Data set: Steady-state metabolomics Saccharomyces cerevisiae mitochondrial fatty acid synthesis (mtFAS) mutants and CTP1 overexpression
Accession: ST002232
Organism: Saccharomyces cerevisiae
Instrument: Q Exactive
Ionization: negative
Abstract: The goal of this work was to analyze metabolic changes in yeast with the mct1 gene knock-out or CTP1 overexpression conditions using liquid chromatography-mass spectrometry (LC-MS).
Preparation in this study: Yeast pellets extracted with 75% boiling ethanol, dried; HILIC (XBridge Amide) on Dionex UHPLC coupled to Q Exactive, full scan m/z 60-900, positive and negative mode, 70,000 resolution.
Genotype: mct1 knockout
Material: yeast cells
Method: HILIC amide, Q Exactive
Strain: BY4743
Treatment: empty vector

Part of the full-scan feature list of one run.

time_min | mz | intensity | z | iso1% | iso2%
1.72 | 278.116 | 4.7e6 | - | - | -
1.72 | 226.074 | 4.4e6 | - | - | -
1.72 | 241.084 | 4.3e6 | - | - | -
1.72 | 279.111 | 3.8e6 | - | - | -
1.72 | 291.111 | 3.6e6 | - | - | -
1.72 | 249.089 | 3.6e6 | - | - | -
1.72 | 250.084 | 3.4e6 | - | - | -
1.72 | 276.100 | 3.3e6 | - | - | -
1.72 | 214.110 | 3.2e6 | - | - | -
1.72 | 240.100 | 3.2e6 | - | - | -
1.72 | 305.127 | 3.0e6 | - | - | -
1.72 | 253.121 | 2.9e6 | - | - | -
1.73 | 82.954 | 1.4e7 | - | - | -
1.73 | 134.895 | 5.6e6 | - | - | -
1.73 | 379.216 | 4.2e6 | 1 | 17 | -
1.73 | 347.100 | 2.7e6 | - | - | -
1.73 | 447.134 | 1.2e7 | 1 | 23 | -
1.73 | 679.319 | 3.7e6 | - | - | -
1.73 | 681.296 | 9.4e6 | 1 | 42 | -
1.73 | 199.007 | 7.7e6 | - | - | -
1.73 | 915.600 | 5.6e6 | 1 | 59 | -
1.73 | 697.291 | 4.3e6 | 1 | 45 | -
1.74 | 239.060 | 1.7e7 | - | - | -
1.74 | 91.022 | 9.0e6 | - | - | -
1.74 | 299.026 | 8.1e6 | - | - | -
1.74 | 224.028 | 6.1e6 | - | - | -
1.74 | 297.047 | 5.1e6 | - | - | -
1.74 | 313.078 | 4.2e6 | - | - | -
1.74 | 671.268 | 2.9e6 | 1 | 28 | 39
1.74 | 292.200 | 6.1e6 | - | - | -
1.75 | 146.036 | 1.4e7 | - | - | -
1.75 | 155.037 | 1.2e7 | - | - | -
1.75 | 93.010 | 1.0e7 | - | - | -
1.75 | 170.047 | 8.1e6 | - | - | -
1.75 | 182.047 | 7.9e6 | - | - | -
1.75 | 120.021 | 7.7e6 | - | - | -
1.75 | 82.041 | 7.1e6 | - | - | -
1.75 | 159.031 | 6.4e6 | - | - | -
1.75 | 141.021 | 5.6e6 | - | - | -
1.75 | 117.021 | 5.5e6 | - | - | -
1.75 | 104.026 | 4.6e6 | - | - | -
1.75 | 144.044 | 4.4e6 | - | - | -
1.75 | 108.021 | 4.2e6 | - | - | -
1.75 | 195.068 | 4.2e6 | - | - | -
1.75 | 187.074 | 3.9e6 | - | - | -
1.75 | 185.047 | 3.5e6 | - | - | -
1.75 | 146.047 | 3.3e6 | - | - | -
1.75 | 144.020 | 3.1e6 | - | - | -
1.75 | 197.058 | 3.1e6 | - | - | -
1.75 | 118.005 | 2.9e6 | - | - | -
1.75 | 150.031 | 2.8e6 | - | - | -
1.76 | 252.100 | 6.6e6 | - | - | -
1.76 | 243.100 | 3.4e6 | - | - | -
1.76 | 681.296 | 7.6e6 | - | - | -
1.76 | 124.992 | 7.2e6 | - | - | -
1.76 | 679.297 | 5.0e6 | - | - | -
1.76 | 239.060 | 1.9e7 | - | - | -
1.76 | 443.247 | 1.8e7 | 1 | 33 | -
1.76 | 149.010 | 8.3e6 | - | - | -
1.76 | 225.025 | 5.3e6 | - | - | -
1.76 | 289.181 | 5.0e6 | - | - | -
1.76 | 915.600 | 2.7e6 | - | - | -
1.76 | 620.159 | 2.7e6 | - | - | -
1.78 | 205.165 | 1.3e7 | - | - | -
1.78 | 207.167 | 5.1e6 | - | - | -
1.78 | 205.150 | 3.3e6 | - | - | -
1.78 | 162.079 | 4.7e6 | - | - | -
1.78 | 138.031 | 2.8e6 | - | - | -
1.78 | 226.110 | 2.8e6 | - | - | -
1.79 | 144.057 | 1.9e7 | - | - | -
1.79 | 163.063 | 1.9e7 | - | - | -
1.79 | 186.079 | 1.8e7 | 1 | 11 | -
1.79 | 148.052 | 1.7e7 | - | - | -
1.79 | 92.026 | 1.7e7 | - | - | -
1.79 | 198.079 | 1.7e7 | 1 | 13 | -
1.79 | 146.036 | 1.6e7 | 1 | 11 | -
1.79 | 225.089 | 1.5e7 | 1 | 11 | 7
1.79 | 122.036 | 1.5e7 | - | - | -
1.79 | 213.089 | 1.4e7 | 1 | 13 | -
1.79 | 136.052 | 1.4e7 | - | - | -
1.79 | 184.063 | 1.3e7 | 1 | 10 | -
1.79 | 196.063 | 1.3e7 | - | - | -
1.79 | 155.037 | 1.3e7 | - | - | -
1.79 | 175.063 | 1.3e7 | - | - | -
1.79 | 183.068 | 1.2e7 | 1 | 13 | 22
1.79 | 173.047 | 1.2e7 | - | - | -
1.79 | 156.057 | 1.1e7 | 1 | 10 | 39
1.79 | 237.089 | 1.1e7 | - | - | -
1.79 | 173.083 | 1.0e7 | - | - | -
1.79 | 169.052 | 1.0e7 | 1 | 10 | -
1.79 | 210.079 | 1.0e7 | - | - | -
1.79 | 150.067 | 1.0e7 | - | - | -
1.79 | 200.094 | 1.0e7 | - | - | -
1.79 | 146.073 | 9.9e6 | - | - | -
1.79 | 142.041 | 9.7e6 | - | - | -
1.79 | 182.047 | 9.4e6 | - | - | -
1.79 | 119.025 | 9.2e6 | - | - | -
1.79 | 211.074 | 9.1e6 | - | - | -
1.79 | 161.083 | 9.1e6 | - | - | -
1.79 | 158.047 | 8.8e6 | - | - | -
1.79 | 147.031 | 8.8e6 | - | - | -
1.79 | 161.047 | 8.8e6 | - | - | -
1.79 | 143.036 | 8.4e6 | - | - | -
1.79 | 187.063 | 8.3e6 | - | - | -
1.79 | 149.047 | 8.3e6 | - | - | -
1.79 | 160.052 | 8.1e6 | - | - | -
1.79 | 162.068 | 7.6e6 | - | - | -
1.79 | 189.078 | 7.5e6 | - | - | -
1.79 | 177.078 | 7.2e6 | - | - | -
1.79 | 202.074 | 7.2e6 | - | - | -
1.79 | 159.031 | 7.1e6 | - | - | -
1.79 | 214.073 | 7.1e6 | - | - | -
1.79 | 170.047 | 7.0e6 | - | - | -
1.79 | 223.074 | 6.9e6 | - | - | -
1.79 | 115.030 | 6.8e6 | - | - | -
1.79 | 174.079 | 6.7e6 | - | - | -
1.79 | 95.025 | 6.6e6 | - | - | -
1.79 | 216.089 | 6.4e6 | - | - | -
1.79 | 121.041 | 6.1e6 | - | - | -
1.79 | 158.036 | 5.5e6 | - | - | -
1.79 | 188.058 | 5.4e6 | - | - | -
1.79 | 200.058 | 5.3e6 | - | - | -
1.79 | 117.021 | 5.3e6 | - | - | -
1.79 | 110.036 | 5.3e6 | - | - | -
1.79 | 199.074 | 5.1e6 | - | - | -
1.79 | 134.073 | 5.1e6 | - | - | -
1.79 | 199.063 | 5.1e6 | - | - | -
1.79 | 228.089 | 5.0e6 | - | - | -
1.79 | 119.062 | 4.8e6 | - | - | -
1.79 | 201.078 | 4.6e6 | - | - | -
1.79 | 241.084 | 4.6e6 | - | - | -
1.79 | 104.026 | 4.5e6 | - | - | -
1.79 | 197.083 | 4.4e6 | - | - | -
1.79 | 187.074 | 4.2e6 | - | - | -
1.79 | 160.063 | 4.2e6 | - | - | -
1.79 | 164.047 | 4.2e6 | - | - | -
1.79 | 238.085 | 4.1e6 | - | - | -
1.79 | 266.116 | 4.1e6 | - | - | -
1.79 | 226.073 | 4.1e6 | - | - | -
1.79 | 208.063 | 4.1e6 | - | - | -
1.79 | 264.100 | 4.0e6 | - | - | -
1.79 | 172.052 | 4.0e6 | - | - | -
1.79 | 204.089 | 3.5e6 | - | - | -
1.79 | 249.089 | 3.5e6 | - | - | -
1.79 | 222.079 | 3.5e6 | - | - | -
1.79 | 251.105 | 3.5e6 | - | - | -
1.79 | 253.084 | 3.4e6 | - | - | -
1.79 | 144.021 | 3.4e6 | - | - | -
1.79 | 186.042 | 3.4e6 | - | - | -
1.79 | 135.031 | 3.4e6 | - | - | -
1.79 | 123.020 | 3.4e6 | - | - | -
1.79 | 212.058 | 3.4e6 | - | - | -
1.79 | 255.100 | 3.3e6 | - | - | -
1.79 | 148.063 | 3.3e6 | - | - | -
1.79 | 201.090 | 3.2e6 | - | - | -
1.79 | 102.010 | 3.2e6 | - | - | -
1.79 | 278.116 | 3.1e6 | - | - | -
1.79 | 276.100 | 3.1e6 | - | - | -
1.79 | 129.046 | 3.0e6 | - | - | -
1.79 | 167.037 | 2.8e6 | - | - | -
1.79 | 191.058 | 2.8e6 | - | - | -
1.79 | 154.041 | 2.8e6 | - | - | -
1.79 | 240.100 | 2.8e6 | - | - | -
1.79 | 198.042 | 2.7e6 | - | - | -
1.79 | 89.015 | 1.3e7 | - | - | -
1.79 | 82.030 | 6.0e6 | - | - | -
1.79 | 181.052 | 5.0e6 | - | - | -
1.79 | 108.021 | 4.2e6 | - | - | -
1.79 | 144.044 | 3.7e6 | - | - | -
1.80 | 107.025 | 1.0e7 | - | - | -
1.80 | 120.021 | 8.4e6 | - | - | -
1.80 | 190.074 | 4.5e6 | - | - | -
1.80 | 99.020 | 3.4e6 | - | - | -
1.80 | 79.030 | 3.1e6 | - | - | -
1.80 | 137.036 | 2.9e6 | - | - | -
1.80 | 313.078 | 1.8e7 | 1 | 18 | -
1.80 | 221.155 | 1.5e7 | 1 | 16 | -
1.80 | 164.084 | 8.0e6 | - | - | -
1.80 | 277.144 | 6.6e6 | 1 | 15 | -
1.80 | 74.991 | 6.4e6 | - | - | -
1.80 | 248.080 | 5.3e6 | 2 | 35 | -
1.80 | 220.147 | 5.0e6 | - | - | -
1.80 | 331.228 | 4.0e6 | - | - | -
1.81 | 313.217 | 8.3e6 | 1 | 26 | -
1.81 | 298.046 | 4.4e6 | - | - | -
1.81 | 235.134 | 3.7e6 | - | - | -
1.81 | 299.044 | 3.7e6 | - | - | -
1.81 | 141.021 | 5.9e6 | - | - | -
1.81 | 253.084 | 2.9e6 | - | - | -
1.82 | 185.047 | 3.4e6 | - | - | -
1.82 | 82.954 | 1.4e7 | - | - | -
1.82 | 279.233 | 1.3e7 | - | - | -
1.82 | 449.061 | 3.7e6 | 1 | 33 | -
1.82 | 533.080 | 3.2e6 | - | - | -
1.82 | 418.325 | 3.0e6 | - | - | -
1.83 | 82.030 | 6.3e6 | - | - | -
1.83 | 448.064 | 6.1e6 | - | - | -
1.83 | 267.233 | 3.2e6 | - | - | -
1.83 | 509.028 | 2.9e6 | - | - | -
1.83 | 150.031 | 2.9e6 | - | - | -
1.83 | 318.255 | 4.6e6 | - | - | -
1.84 | 359.047 | 7.9e6 | - | - | -
1.84 | 211.134 | 5.0e6 | - | - | -
1.84 | 696.456 | 3.3e6 | 1 | 67 | -
1.84 | 447.064 | 1.9e7 | - | - | -
1.84 | 82.954 | 1.6e7 | - | - | -
1.84 | 301.166 | 1.5e7 | - | - | -
1.84 | 279.123 | 1.2e7 | - | - | -
1.84 | 417.322 | 1.2e7 | - | - | -
1.84 | 507.031 | 8.4e6 | 1 | 43 | -
1.84 | 387.024 | 7.6e6 | 1 | 35 | -
1.84 | 313.005 | 5.6e6 | - | - | -
1.84 | 341.270 | 4.8e6 | - | - | -
1.84 | 461.187 | 4.5e6 | - | - | -
1.84 | 415.203 | 4.4e6 | - | - | -
1.84 | 628.470 | 4.1e6 | 1 | 38 | -
1.84 | 171.103 | 3.8e6 | - | - | -
1.84 | 226.007 | 3.6e6 | - | - | -
1.84 | 611.525 | 3.3e6 | - | - | -
1.85 | 285.207 | 6.9e6 | - | - | -
1.85 | 267.196 | 6.5e6 | 1 | 28 | -
1.85 | 340.228 | 7.2e6 | - | - | -
1.85 | 134.895 | 4.0e6 | - | - | -
1.85 | 263.165 | 3.7e6 | - | - | -
1.86 | 240.058 | 1.3e7 | 1 | 13 | -
1.86 | 241.057 | 9.2e6 | - | - | -
1.86 | 84.951 | 7.5e6 | - | - | -
1.86 | 695.453 | 4.9e6 | - | - | -
1.86 | 133.066 | 4.7e6 | - | - | -
1.86 | 74.160 | 4.0e6 | - | - | -
1.87 | 241.217 | 7.4e6 | - | - | -
1.87 | 253.230 | 6.0e6 | - | - | -
1.87 | 301.023 | 5.0e6 | - | - | -
1.87 | 389.291 | 3.3e6 | - | - | -
1.87 | 223.134 | 3.8e6 | - | - | -
1.87 | 229.181 | 2.8e6 | - | - | -
1.88 | 513.122 | 9.7e6 | - | - | -
1.88 | 495.192 | 8.1e6 | 1 | 22 | -
1.88 | 283.191 | 5.2e6 | - | - | -
1.88 | 379.216 | 4.6e6 | - | - | -
1.88 | 111.020 | 4.0e6 | - | - | -
1.88 | 493.244 | 3.9e6 | - | - | -
1.88 | 431.316 | 3.2e6 | - | - | -
1.88 | 110.958 | 6.2e6 | - | - | -
1.88 | 124.992 | 5.5e6 | - | - | -
1.88 | 199.007 | 5.0e6 | - | - | -
1.88 | 159.082 | 4.1e6 | - | - | -
1.88 | 290.070 | 2.9e6 | - | - | -
1.89 | 641.406 | 1.6e7 | 1 | 43 | 10
1.89 | 335.152 | 1.4e7 | 2 | 47 | -
1.89 | 433.012 | 1.2e7 | 1 | 32 | 24
1.89 | 213.186 | 4.9e6 | 1 | 18 | -
1.89 | 357.014 | 4.6e6 | 1 | 30 | -
1.89 | 165.056 | 4.5e6 | - | - | -
1.89 | 272.231 | 4.0e6 | - | - | -
1.89 | 96.960 | 1.5e7 | - | - | -
1.89 | 477.181 | 6.4e6 | 1 | 22 | -
1.89 | 126.905 | 6.0e6 | - | - | -
1.89 | 171.012 | 3.7e6 | - | - | -
1.89 | 231.175 | 3.4e6 | - | - | -
1.89 | 249.150 | 3.3e6 | - | - | -
1.89 | 117.929 | 2.8e6 | - | - | -
1.90 | 429.191 | 1.7e7 | 1 | 29 | -
1.90 | 445.186 | 7.1e6 | 1 | 41 | -
1.90 | 432.288 | 6.6e6 | - | - | -
1.90 | 671.312 | 5.3e6 | - | - | -
1.90 | 82.041 | 3.2e6 | - | - | -
1.90 | 286.185 | 3.0e6 | - | - | -
1.91 | 201.150 | 4.4e6 | - | - | -
1.92 | 91.056 | 3.8e6 | - | - | -
1.92 | 163.040 | 7.2e6 | - | - | -
1.93 | 234.001 | 8.9e6 | - | - | -
1.93 | 421.155 | 7.4e6 | - | - | -
1.93 | 295.228 | 6.2e6 | - | - | -
1.93 | 227.028 | 5.6e6 | - | - | -
1.93 | 261.016 | 5.4e6 | - | - | -
1.93 | 433.317 | 4.6e6 | 1 | 34 | -
1.93 | 448.174 | 3.6e6 | - | - | -
1.93 | 229.044 | 3.2e6 | - | - | -
1.93 | 406.260 | 2.9e6 | - | - | -
1.93 | 379.216 | 2.9e6 | - | - | -
1.93 | 385.178 | 8.3e6 | - | - | -
1.93 | 355.168 | 5.3e6 | - | - | -
1.94 | 146.036 | 1.2e7 | - | - | -
1.94 | 122.036 | 1.1e7 | - | - | -
1.94 | 136.052 | 7.1e6 | - | - | -
1.94 | 108.021 | 5.8e6 | - | - | -
1.94 | 82.030 | 4.0e6 | - | - | -
1.94 | 146.056 | 3.5e6 | - | - | -
1.94 | 141.021 | 3.1e6 | - | - | -
1.94 | 82.954 | 1.7e7 | - | - | -
1.94 | 225.062 | 1.6e7 | - | - | -
1.94 | 243.196 | 1.9e7 | 1 | 16 | -
1.94 | 221.155 | 1.6e7 | 1 | 17 | -
1.94 | 331.016 | 1.6e7 | - | - | -
1.94 | 284.974 | 1.1e7 | - | - | -
1.94 | 187.134 | 8.8e6 | 1 | 18 | -
1.94 | 431.184 | 6.9e6 | - | - | -
1.94 | 284.223 | 5.3e6 | 1 | 17 | -
1.94 | 332.016 | 3.0e6 | - | - | -
1.94 | 429.301 | 2.9e6 | 1 | 38 | -
1.94 | 285.974 | 2.8e6 | - | - | -
1.95 | 149.010 | 1.5e7 | - | - | -
1.95 | 296.119 | 4.1e6 | - | - | -
1.95 | 472.197 | 3.5e6 | - | - | -
1.95 | 323.223 | 3.2e6 | - | - | -
1.96 | 129.056 | 1.4e7 | - | - | -
1.96 | 185.155 | 8.8e6 | - | - | -
1.96 | 166.041 | 5.3e6 | - | - | -
1.96 | 457.151 | 3.8e6 | 1 | 25 | -
1.96 | 445.223 | 2.7e6 | - | - | -
1.96 | 196.063 | 8.0e6 | - | - | -
1.96 | 136.052 | 7.6e6 | - | - | -
1.96 | 169.052 | 6.6e6 | - | - | -
1.96 | 143.037 | 6.0e6 | - | - | -
1.96 | 147.032 | 5.9e6 | - | - | -
1.96 | 182.047 | 5.5e6 | - | - | -
1.96 | 82.041 | 5.4e6 | - | - | -
1.96 | 159.031 | 5.1e6 | - | - | -
1.96 | 104.026 | 4.9e6 | - | - | -
1.96 | 549.075 | 4.4e6 | - | - | -
1.96 | 117.021 | 4.4e6 | - | - | -
1.96 | 223.074 | 4.0e6 | - | - | -
1.96 | 181.052 | 3.3e6 | - | - | -
1.96 | 365.164 | 3.1e6 | - | - | -
1.96 | 131.041 | 2.9e6 | - | - | -
1.97 | 226.007 | 6.1e6 | - | - | -
1.97 | 135.046 | 5.7e6 | - | - | -
1.97 | 343.285 | 4.2e6 | 1 | 17 | -
1.97 | 359.993 | 3.6e6 | - | - | -
1.98 | 82.954 | 9.9e6 | - | - | -
1.98 | 223.061 | 9.0e6 | 1 | 17 | -
1.98 | 145.049 | 8.0e6 | - | - | -
1.98 | 173.118 | 7.1e6 | - | - | -
1.98 | 227.005 | 4.4e6 | - | - | -
1.98 | 255.197 | 2.8e6 | - | - | -
1.98 | 358.993 | 1.4e7 | - | - | -
1.98 | 441.337 | 1.1e7 | 1 | 25 | -
1.98 | 158.061 | 8.3e6 | - | - | -
1.98 | 215.165 | 6.2e6 | - | - | -
1.98 | 256.192 | 4.8e6 | - | - | -
1.98 | 179.072 | 4.2e6 | - | - | -
1.99 | 395.244 | 1.5e7 | 1 | 24 | -
1.99 | 82.954 | 9.4e6 | - | - | -
2.00 | 82.041 | 4.7e6 | - | - | -
2.00 | 115.030 | 4.7e6 | - | - | -
2.00 | 90.010 | 1.6e7 | - | - | -
2.01 | 89.007 | 7.6e6 | - | - | -
2.01 | 326.093 | 7.0e6 | 1 | 30 | -
2.01 | 301.023 | 1.1e7 | - | - | -
2.01 | 121.030 | 4.4e6 | - | - | -
2.01 | 150.056 | 3.3e6 | - | - | -
2.01 | 285.243 | 2.8e6 | - | - | -
2.02 | 241.181 | 5.7e6 | 1 | 22 | -
2.02 | 489.213 | 3.0e6 | - | - | -
2.02 | 213.067 | 2.9e6 | - | - | -
2.02 | 184.044 | 1.8e7 | 1 | 17 | -
2.02 | 291.044 | 4.9e6 | - | - | -
2.02 | 185.118 | 3.3e6 | - | - | -
2.03 | 159.103 | 2.9e6 | - | - | -
2.03 | 293.212 | 2.7e6 | - | - | -
2.03 | 300.025 | 1.6e7 | - | - | -
2.03 | 82.954 | 1.0e7 | - | - | -
2.03 | 134.895 | 6.1e6 | - | - | -
2.03 | 209.155 | 6.0e6 | - | - | -
2.03 | 228.034 | 5.5e6 | - | - | -
2.03 | 158.127 | 4.8e6 | - | - | -
2.03 | 253.144 | 2.9e6 | - | - | -
2.04 | 257.212 | 4.1e6 | - | - | -
2.04 | 227.165 | 3.2e6 | - | - | -
2.04 | 246.044 | 3.0e6 | - | - | -
2.04 | 238.109 | 2.9e6 | - | - | -
2.05 | 357.113 | 3.4e6 | - | - | -
2.05 | 283.191 | 3.1e6 | - | - | -
2.06 | 90.010 | 1.4e7 | - | - | -
2.06 | 146.036 | 9.5e6 | - | - | -
2.06 | 184.063 | 8.9e6 | - | - | -
2.06 | 155.037 | 7.1e6 | - | - | -
2.06 | 173.047 | 6.9e6 | - | - | -
2.06 | 237.089 | 6.5e6 | - | - | -
2.06 | 211.074 | 6.1e6 | - | - | -
2.06 | 170.047 | 5.7e6 | - | - | -
2.06 | 158.047 | 5.3e6 | - | - | -
2.06 | 182.047 | 5.2e6 | - | - | -
2.06 | 252.100 | 5.2e6 | - | - | -
2.06 | 159.031 | 5.0e6 | - | - | -
2.06 | 120.021 | 4.7e6 | - | - | -
2.06 | 241.085 | 3.2e6 | - | - | -
2.06 | 117.021 | 3.1e6 | - | - | -
2.06 | 205.073 | 3.0e6 | - | - | -
2.06 | 224.094 | 2.9e6 | - | - | -
2.06 | 201.090 | 2.7e6 | - | - | -
2.06 | 92.026 | 1.2e7 | - | - | -
2.06 | 163.063 | 1.0e7 | - | - | -
2.06 | 147.068 | 8.2e6 | - | - | -
2.06 | 188.058 | 3.3e6 | - | - | -
2.07 | 315.254 | 1.3e7 | 1 | 20 | -
2.07 | 431.258 | 5.8e6 | - | - | -
2.07 | 557.312 | 4.5e6 | 1 | 42 | -
2.07 | 277.123 | 4.1e6 | - | - | -
